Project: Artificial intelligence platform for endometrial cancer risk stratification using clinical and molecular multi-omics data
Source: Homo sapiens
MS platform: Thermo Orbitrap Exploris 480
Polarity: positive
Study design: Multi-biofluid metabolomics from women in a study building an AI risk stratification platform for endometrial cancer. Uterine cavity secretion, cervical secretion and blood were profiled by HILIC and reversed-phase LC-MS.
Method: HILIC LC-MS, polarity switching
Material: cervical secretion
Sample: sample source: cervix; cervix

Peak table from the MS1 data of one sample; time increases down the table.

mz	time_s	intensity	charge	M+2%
123.116	33	2.8e6	-	-
308.295	33	2.5e6	-	-
395.363	33	2.4e6	-	-
228.232	33	2.2e6	-	-
326.306	33	1.9e6	-	-
577.502	33	1.7e6	-	-
291.232	33	1.3e6	-	-
153.127	33	4.2e6	-	-
170.154	33	3.9e6	-	-
163.148	33	3.6e6	-	-
451.389	33	3.5e6	-	-
161.132	33	3.5e6	-	-
147.117	33	3.2e6	-	-
165.127	33	3.2e6	-	-
578.513	33	3.2e6	-	-
337.285	33	3.1e6	-	-
139.112	33	2.9e6	-	-
181.159	33	2.9e6	-	-
616.491	33	2.8e6	-	-
151.148	33	2.7e6	-	-
79.054	33	2.7e6	-	-
177.164	33	2.6e6	-	-
155.107	33	2.6e6	-	-
618.507	33	2.6e6	-	-
328.321	33	2.4e6	-	-
151.112	33	2.1e6	-	-
195.138	33	2.1e6	-	-
89.060	33	2.0e6	-	-
97.101	33	1.9e6	-	-
133.086	33	1.8e6	-	-
137.132	33	1.7e6	-	-
187.148	33	1.6e6	-	-
83.086	33	1.6e6	-	-
195.174	33	1.5e6	-	-
350.292	33	1.2e6	-	-
93.070	34	3.6e6	-	-
466.410	34	2.9e6	-	-
193.122	34	2.8e6	-	-
268.264	34	2.5e6	-	-
307.248	34	2.4e6	-	-
